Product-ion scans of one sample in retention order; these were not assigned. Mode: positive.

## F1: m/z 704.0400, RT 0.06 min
++++ (50-100%) at m/z 644.0114.
++ (5-20%) at m/z 602.0195,645.0145,685.9723.
+ (0-5%) at m/z 84.0811,582.0110,622.0266,646.0153.

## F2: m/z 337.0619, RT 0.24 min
++++ (50-100%) at m/z 204.0245,279.0571,337.0618.
+++ (20-50%) at m/z 132.0033,146.0192,175.0450,178.0085,203.0761.
++ (5-20%) at m/z 138.0519,233.0520.

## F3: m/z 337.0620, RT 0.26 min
++++ (50-100%) at m/z 132.0029,204.0238,279.0558,337.0611.
+++ (20-50%) at m/z 146.0195,175.0423,178.0095,203.0765,233.0494.
++ (5-20%) at m/z 169.0346.

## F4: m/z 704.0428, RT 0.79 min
++++ (50-100%) at m/z 644.0094.
++ (5-20%) at m/z 602.0261,645.0120.
+ (0-5%) at m/z 622.0187.

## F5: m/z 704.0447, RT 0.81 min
++++ (50-100%) at m/z 644.0135.
++ (5-20%) at m/z 84.0818,602.0211,622.0211,645.0143.

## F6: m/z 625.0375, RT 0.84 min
++++ (50-100%) at m/z 622.0288.
++ (5-20%) at m/z 540.0062,623.0317.
+ (0-5%) at m/z 477.9902,558.0169.

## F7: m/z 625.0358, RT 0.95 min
++++ (50-100%) at m/z 622.0284.
++ (5-20%) at m/z 540.0063,623.0315.
+ (0-5%) at m/z 477.9890,558.0166.

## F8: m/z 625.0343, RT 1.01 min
++++ (50-100%) at m/z 622.0286.
++ (5-20%) at m/z 540.0060,623.0317.
+ (0-5%) at m/z 477.9891,558.0162.

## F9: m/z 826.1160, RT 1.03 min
++++ (50-100%) at m/z 622.0291.
+++ (20-50%) at m/z 188.0701.
++ (5-20%) at m/z 205.0964,623.0321.
+ (0-5%) at m/z 146.0619,189.0756.

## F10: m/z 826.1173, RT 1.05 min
++++ (50-100%) at m/z 622.0285.
+++ (20-50%) at m/z 188.0708.
++ (5-20%) at m/z 189.0724,205.0976,623.0332.
+ (0-5%) at m/z 146.0596,624.0324.

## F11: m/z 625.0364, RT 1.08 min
++++ (50-100%) at m/z 622.0286.
++ (5-20%) at m/z 540.0062,623.0314.
+ (0-5%) at m/z 477.9898,558.0172.

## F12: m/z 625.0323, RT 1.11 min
++++ (50-100%) at m/z 622.0287.
++ (5-20%) at m/z 540.0070,623.0316.
+ (0-5%) at m/z 477.9890,558.0182.

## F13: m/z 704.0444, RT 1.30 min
++++ (50-100%) at m/z 644.0091.
++ (5-20%) at m/z 84.0787,602.0196,622.0309,645.0110.

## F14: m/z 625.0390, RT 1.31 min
++++ (50-100%) at m/z 622.0291.
++ (5-20%) at m/z 540.0062,623.0319.
+ (0-5%) at m/z 477.9902,558.0164.

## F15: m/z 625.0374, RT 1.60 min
++++ (50-100%) at m/z 622.0289.
++ (5-20%) at m/z 540.0064,623.0320.
+ (0-5%) at m/z 477.9905,558.0164.

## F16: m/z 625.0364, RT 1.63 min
++++ (50-100%) at m/z 622.0289.
++ (5-20%) at m/z 540.0071,623.0320.
+ (0-5%) at m/z 477.9901,558.0164.

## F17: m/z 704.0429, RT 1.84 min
++++ (50-100%) at m/z 644.0125.
++ (5-20%) at m/z 84.0798,602.0152,645.0172.
+ (0-5%) at m/z 582.0231,622.0369,643.9095.

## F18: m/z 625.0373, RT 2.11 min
++++ (50-100%) at m/z 622.0292.
++ (5-20%) at m/z 540.0067,623.0319.
+ (0-5%) at m/z 477.9890,558.0170.

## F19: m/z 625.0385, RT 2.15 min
++++ (50-100%) at m/z 622.0289.
++ (5-20%) at m/z 540.0065,623.0322.
+ (0-5%) at m/z 477.9886,558.0173.

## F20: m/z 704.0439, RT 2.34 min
++++ (50-100%) at m/z 644.0103.
++ (5-20%) at m/z 602.0257,645.0084.
+ (0-5%) at m/z 622.0281,686.0068.

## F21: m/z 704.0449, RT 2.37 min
++++ (50-100%) at m/z 644.0104.
++ (5-20%) at m/z 84.0807,232.9872,602.0223,622.0218,645.0150,685.9814.

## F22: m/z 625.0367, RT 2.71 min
++++ (50-100%) at m/z 622.0291.
++ (5-20%) at m/z 540.0058,623.0320.
+ (0-5%) at m/z 477.9896,558.0159.

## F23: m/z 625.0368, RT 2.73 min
++++ (50-100%) at m/z 622.0292.
+++ (20-50%) at m/z 623.0316.
++ (5-20%) at m/z 540.0064.
+ (0-5%) at m/z 477.9900,558.0158.

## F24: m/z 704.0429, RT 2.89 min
++++ (50-100%) at m/z 644.0130.
++ (5-20%) at m/z 622.0336,645.0157,646.0144.
+ (0-5%) at m/z 84.0811,602.0305.

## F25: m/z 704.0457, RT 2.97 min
++++ (50-100%) at m/z 644.0066.
++ (5-20%) at m/z 622.0248,645.0159.

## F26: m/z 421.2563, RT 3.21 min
++++ (50-100%) at m/z 110.0714,223.1547,251.1494,290.1603.
+++ (20-50%) at m/z 178.1344,308.1728.
++ (5-20%) at m/z 136.0765,224.1568,252.1539,291.1633.

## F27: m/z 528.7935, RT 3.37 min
++++ (50-100%) at m/z 187.1443,364.2135,364.7149,528.7933.
+++ (20-50%) at m/z 355.7004.
++ (5-20%) at m/z 188.1480,215.1391,251.1650,365.2180,366.1776.

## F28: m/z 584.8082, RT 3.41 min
++++ (50-100%) at m/z 452.2393,452.7389,500.7622.
+++ (20-50%) at m/z 70.0662,169.0984,183.1492,195.1141,403.7114,501.2636,558.0149.

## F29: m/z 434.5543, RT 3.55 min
++++ (50-100%) at m/z 136.0764,352.2011.
+++ (20-50%) at m/z 86.0941,110.0722,112.0910,133.0941,167.0942,239.1136,287.1520,423.2308.

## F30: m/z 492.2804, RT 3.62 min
++++ (50-100%) at m/z 274.1874.
+++ (20-50%) at m/z 157.1346,175.1204,183.1490,211.1427.
++ (5-20%) at m/z 70.0660,185.1289,257.1623,275.1889,400.7189.

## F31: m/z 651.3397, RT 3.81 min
++++ (50-100%) at m/z 182.0813,239.1030,554.2993,554.8005.
+++ (20-50%) at m/z 136.0741,165.0551,540.3040,555.2990.
++ (5-20%) at m/z 193.0982,540.8027.

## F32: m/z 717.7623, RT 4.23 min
++++ (50-100%) at m/z 143.1174,171.1123.
+++ (20-50%) at m/z 259.0935,291.1658,491.2816,638.3489.
++ (5-20%) at m/z 86.0968,241.0817,300.1531,404.2525.

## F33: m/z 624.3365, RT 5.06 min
++++ (50-100%) at m/z 622.0287.
++ (5-20%) at m/z 540.0058.
+ (0-5%) at m/z 477.9898,558.0179.

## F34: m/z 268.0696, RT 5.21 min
++++ (50-100%) at m/z 127.0356.
+ (0-5%) at m/z 128.0378,216.9929,253.0137.

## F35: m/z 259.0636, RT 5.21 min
++++ (50-100%) at m/z 127.0347.
++ (5-20%) at m/z 112.9870,214.2161,253.0099.

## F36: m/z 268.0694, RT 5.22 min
++++ (50-100%) at m/z 127.0350.
++ (5-20%) at m/z 128.0376,131.0014,237.0553,266.2601.
+ (0-5%) at m/z 107.0840,121.1004,134.9982,201.0343,253.0173.

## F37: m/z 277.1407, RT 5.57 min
++++ (50-100%) at m/z 201.0458.
+++ (20-50%) at m/z 219.0559.
++ (5-20%) at m/z 84.9586,154.0764,173.0494,220.0588.
+ (0-5%) at m/z 202.0480.

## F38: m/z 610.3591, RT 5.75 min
++++ (50-100%) at m/z 416.3173.
+++ (20-50%) at m/z 323.2729,341.2830,417.3186.
++ (5-20%) at m/z 135.1177,240.1617,280.1954,324.2783,342.2912.
+ (0-5%) at m/z 177.1264.

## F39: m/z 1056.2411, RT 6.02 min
++++ (50-100%) at m/z 169.1332,1056.2341.
+++ (20-50%) at m/z 86.0977,197.1273,367.2341,395.2290,591.3425,925.1714.
++ (5-20%) at m/z 129.1015,563.3574.

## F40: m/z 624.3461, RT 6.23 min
++++ (50-100%) at m/z 622.0290.
++ (5-20%) at m/z 477.9897,540.0063.
+ (0-5%) at m/z 255.2108,393.9709,558.0155.

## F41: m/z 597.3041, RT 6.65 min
++++ (50-100%) at m/z 337.2740.
+++ (20-50%) at m/z 155.0112,338.2764.
++ (5-20%) at m/z 121.1016,123.1176,173.0205,245.2267,261.0368,335.0762.
+ (0-5%) at m/z 135.1148.

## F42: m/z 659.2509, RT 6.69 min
++++ (50-100%) at m/z 479.1878,497.1957.
+++ (20-50%) at m/z 498.1999.
++ (5-20%) at m/z 343.1980,423.1649,480.1924,481.1904,546.2523,659.2572.

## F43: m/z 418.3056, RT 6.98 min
++++ (50-100%) at m/z 132.0762.
++ (5-20%) at m/z 90.0563,133.0805,418.3058.
+ (0-5%) at m/z 114.0663,295.0958.

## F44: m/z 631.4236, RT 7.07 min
++++ (50-100%) at m/z 335.1886,353.1994.
+++ (20-50%) at m/z 317.1788.
++ (5-20%) at m/z 318.1831,336.1930,337.1897,354.2036.
+ (0-5%) at m/z 122.0592,371.1577,595.3978.

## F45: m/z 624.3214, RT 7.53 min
++++ (50-100%) at m/z 622.0290.
++ (5-20%) at m/z 540.0061.
+ (0-5%) at m/z 477.9892,558.0169.

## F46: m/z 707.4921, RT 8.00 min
++++ (50-100%) at m/z 707.4918.
+ (0-5%) at m/z 306.7743,437.2079,529.2938.

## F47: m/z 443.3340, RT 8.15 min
++++ (50-100%) at m/z 443.3341.
++ (5-20%) at m/z 389.3470,441.2354.
+ (0-5%) at m/z 139.1081,390.3439.

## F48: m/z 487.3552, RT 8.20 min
++++ (50-100%) at m/z 487.3562.
+ (0-5%) at m/z 149.1338,319.1996.

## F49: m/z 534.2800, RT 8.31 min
++++ (50-100%) at m/z 130.0408.
++ (5-20%) at m/z 133.1021,145.1018,159.1150,201.1643,277.2182,531.3658.
+ (0-5%) at m/z 80.9478,135.0821,239.1727.

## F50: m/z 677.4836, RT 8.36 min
++++ (50-100%) at m/z 677.4805.
+ (0-5%) at m/z 373.2101.

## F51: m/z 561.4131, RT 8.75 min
++++ (50-100%) at m/z 561.4143.
+++ (20-50%) at m/z 559.3976.
++ (5-20%) at m/z 337.2344.
+ (0-5%) at m/z 95.0834,558.3694,559.3254.

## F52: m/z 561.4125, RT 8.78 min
++++ (50-100%) at m/z 561.4128.
++ (5-20%) at m/z 337.2317,543.4037,559.3932.
+ (0-5%) at m/z 195.1019,338.2372,339.2493,559.4598.

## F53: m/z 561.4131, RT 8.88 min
++++ (50-100%) at m/z 561.4130.
++ (5-20%) at m/z 281.1748,559.1290,559.4105.
+ (0-5%) at m/z 97.0611,337.2339,338.2407,339.2493,351.1815,543.4058.

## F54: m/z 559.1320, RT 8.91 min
++++ (50-100%) at m/z 559.1312.
++ (5-20%) at m/z 357.0661.
+ (0-5%) at m/z 223.0643,281.1718,283.1866,287.0089,299.0643,301.0635,339.2503,358.0656.

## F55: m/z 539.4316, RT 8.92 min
++++ (50-100%) at m/z 355.0712.
+++ (20-50%) at m/z 223.0622,225.0429,267.0006,285.0094,299.0638,343.2653,356.0696,503.4115.
++ (5-20%) at m/z 281.0490.

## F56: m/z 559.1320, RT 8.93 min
++++ (50-100%) at m/z 559.1309.
++ (5-20%) at m/z 225.0601,281.1747,339.2517,357.0673,557.3843.
+ (0-5%) at m/z 223.0680,227.0374,283.1945,287.0041.

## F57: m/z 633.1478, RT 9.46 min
++++ (50-100%) at m/z 633.1504.
++ (5-20%) at m/z 355.0696,357.0694.
+ (0-5%) at m/z 223.0644,225.0579,356.0675,359.0304,361.0286,373.1002,631.4080.

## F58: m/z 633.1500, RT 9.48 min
++++ (50-100%) at m/z 633.1502.
++ (5-20%) at m/z 355.0704,357.0692.
+ (0-5%) at m/z 223.0643,224.0658,225.0601,285.0097,356.0693,358.0656,373.0959.

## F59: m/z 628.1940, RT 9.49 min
++++ (50-100%) at m/z 355.0705.
+++ (20-50%) at m/z 223.0635,285.0101,299.0624,356.0721,357.0685.
++ (5-20%) at m/z 225.0437,281.0492,359.0287,371.1006.

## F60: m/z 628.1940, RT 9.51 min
++++ (50-100%) at m/z 355.0697.
+++ (20-50%) at m/z 223.0626,225.0437,285.0100,299.0622,356.0711,357.0686,359.0305,371.1025.
++ (5-20%) at m/z 267.0000.

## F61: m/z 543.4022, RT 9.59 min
++++ (50-100%) at m/z 543.4011.
++ (5-20%) at m/z 184.8878,265.1793,401.2634.
+ (0-5%) at m/z 123.0420,167.0691,197.0794,541.3861.

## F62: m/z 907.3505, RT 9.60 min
++++ (50-100%) at m/z 907.3508.
+ (0-5%) at m/z 125.1336,515.2047,639.4597,739.3720,886.3677,887.3704.

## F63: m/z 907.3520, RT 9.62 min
++++ (50-100%) at m/z 907.3486.
+ (0-5%) at m/z 342.7739,739.3854,886.3635.

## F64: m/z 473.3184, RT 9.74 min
++++ (50-100%) at m/z 305.1292,361.1931.
+++ (20-50%) at m/z 249.0659,362.1952.
++ (5-20%) at m/z 306.1342,417.2544,418.2597.
+ (0-5%) at m/z 184.8874,250.0729,471.3392.

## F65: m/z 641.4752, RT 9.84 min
++++ (50-100%) at m/z 361.2325,641.4696.
+++ (20-50%) at m/z 362.2315.
++ (5-20%) at m/z 184.8907,325.2165,359.2223,360.2204,361.1771,639.4570.

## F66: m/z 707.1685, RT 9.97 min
++++ (50-100%) at m/z 707.1682.
++ (5-20%) at m/z 355.0711,357.0688.
+ (0-5%) at m/z 223.0627,356.0701,358.0697,359.0276,361.0258,373.0984,431.0840.

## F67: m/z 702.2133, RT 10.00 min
++++ (50-100%) at m/z 355.0692.
+++ (20-50%) at m/z 223.0624,285.0081,299.0618,356.0714,357.0683,359.0288,429.0896.
++ (5-20%) at m/z 225.0418,371.0993.

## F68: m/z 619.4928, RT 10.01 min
++++ (50-100%) at m/z 540.0063.
+++ (20-50%) at m/z 393.9709,455.9873,475.9944,477.9896,558.0167.
++ (5-20%) at m/z 339.2522,413.9771,415.9746,619.4926.

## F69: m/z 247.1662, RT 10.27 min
++++ (50-100%) at m/z 124.0870.
+++ (20-50%) at m/z 148.0854.
++ (5-20%) at m/z 125.0896,165.1114.
+ (0-5%) at m/z 124.0517.

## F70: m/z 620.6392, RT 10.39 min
++++ (50-100%) at m/z 540.0060.
+++ (20-50%) at m/z 393.9709,477.9889,558.0170.
++ (5-20%) at m/z 331.9554,413.9761,415.9721,455.9867,475.9928,541.0078.

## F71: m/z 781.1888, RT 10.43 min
++++ (50-100%) at m/z 781.1876.
++ (5-20%) at m/z 223.0638,355.0712,356.0716,357.0668.
+ (0-5%) at m/z 299.0640,301.0584,359.0302,361.0267,373.0985.

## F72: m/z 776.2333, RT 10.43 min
++++ (50-100%) at m/z 355.0697.
+++ (20-50%) at m/z 223.0636,285.0109,299.0616,356.0701,357.0683,359.0281,371.1006,429.0877.
++ (5-20%) at m/z 281.0501.

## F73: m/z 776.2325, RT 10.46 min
++++ (50-100%) at m/z 299.0626,355.0698.
+++ (20-50%) at m/z 223.0640,356.0699,357.0692,359.0273,371.1000,429.0891.
++ (5-20%) at m/z 281.0505,285.0116.

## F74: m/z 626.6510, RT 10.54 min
++++ (50-100%) at m/z 623.0304,624.0328.
++ (5-20%) at m/z 124.0860,223.0632,355.0702,476.9935,541.0049,542.0139,559.0140,625.0347.

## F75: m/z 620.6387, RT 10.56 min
++++ (50-100%) at m/z 540.0066.
+++ (20-50%) at m/z 393.9708,475.9949,477.9899,558.0171.
++ (5-20%) at m/z 331.9543,413.9764,415.9734,455.9874,541.0108.

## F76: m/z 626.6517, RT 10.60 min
++++ (50-100%) at m/z 623.0323,624.0326.
++ (5-20%) at m/z 190.9046,355.0649,393.9734,457.9911,541.0112,542.0089,559.0211,625.0290.

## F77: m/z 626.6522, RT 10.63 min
++++ (50-100%) at m/z 623.0312,624.0356.
++ (5-20%) at m/z 355.0688,456.9951,477.9969,541.0101,542.0104,559.0215,622.0275,625.0323.

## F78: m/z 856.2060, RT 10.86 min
++++ (50-100%) at m/z 856.2080.
+++ (20-50%) at m/z 299.0620,355.0693,356.0708,357.0676,358.0672,359.0306,373.0994,431.0902.
++ (5-20%) at m/z 301.0582.

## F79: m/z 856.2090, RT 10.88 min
++++ (50-100%) at m/z 357.0693,856.2083.
+++ (20-50%) at m/z 299.0617,355.0712,356.0721,358.0679.
++ (5-20%) at m/z 223.0613,285.0087,360.0274,373.0990.

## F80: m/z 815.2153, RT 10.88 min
++++ (50-100%) at m/z 239.0957,299.0620,355.0696.
+++ (20-50%) at m/z 356.0686,357.0656,359.0308.
++ (5-20%) at m/z 167.0531,221.0856,225.0480,285.0134.

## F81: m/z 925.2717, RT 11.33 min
++++ (50-100%) at m/z 355.0695.
+++ (20-50%) at m/z 223.0639,299.0616,356.0701,357.0684,359.0276,371.0997,429.0881.
++ (5-20%) at m/z 430.0911,445.1175.

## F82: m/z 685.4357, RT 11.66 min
++++ (50-100%) at m/z 685.4354.

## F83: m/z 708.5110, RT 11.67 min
++++ (50-100%) at m/z 495.2677,551.3286,607.3911,663.4522.
+++ (20-50%) at m/z 496.2689,552.3286,608.3930,664.4573.
++ (5-20%) at m/z 439.2040,553.3323.

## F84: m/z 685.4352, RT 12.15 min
++++ (50-100%) at m/z 685.4361.
++ (5-20%) at m/z 80.9483,90.9744,162.9952,204.0605,205.0455,216.9222,226.9473,267.1193,683.4581.

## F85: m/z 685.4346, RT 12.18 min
++++ (50-100%) at m/z 685.4338.
++ (5-20%) at m/z 90.9768,176.0642,216.9232,226.9527,255.1180,267.1228,683.6167.

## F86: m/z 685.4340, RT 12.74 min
++++ (50-100%) at m/z 685.4349.
++ (5-20%) at m/z 90.9770,158.9636,162.0155,181.0825,226.9476,275.0862.
+ (0-5%) at m/z 135.0023,161.0201,271.0934.

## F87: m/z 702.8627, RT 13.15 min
++++ (50-100%) at m/z 226.9513.
+++ (20-50%) at m/z 158.9637.
++ (5-20%) at m/z 90.9765,294.9375,362.9251,430.9139.

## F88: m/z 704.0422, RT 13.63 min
++++ (50-100%) at m/z 644.0125.
+++ (20-50%) at m/z 645.0103.
++ (5-20%) at m/z 84.0826,513.9238,602.0150,622.0264,646.0211.

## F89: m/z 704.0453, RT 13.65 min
++++ (50-100%) at m/z 644.0074.
++ (5-20%) at m/z 84.0825,602.0241,622.0256,645.0063.

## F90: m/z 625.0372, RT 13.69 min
++++ (50-100%) at m/z 622.0287.
++ (5-20%) at m/z 540.0063,623.0317.
+ (0-5%) at m/z 477.9896,558.0162.

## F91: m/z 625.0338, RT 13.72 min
++++ (50-100%) at m/z 622.0288.
++ (5-20%) at m/z 540.0063,623.0319.
+ (0-5%) at m/z 477.9896,558.0167.

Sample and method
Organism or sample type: Homo sapiens
Instrument: maXis
Mdd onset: After HIV
Material: blood plasma
Clinical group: HIV+, Current MDD
Data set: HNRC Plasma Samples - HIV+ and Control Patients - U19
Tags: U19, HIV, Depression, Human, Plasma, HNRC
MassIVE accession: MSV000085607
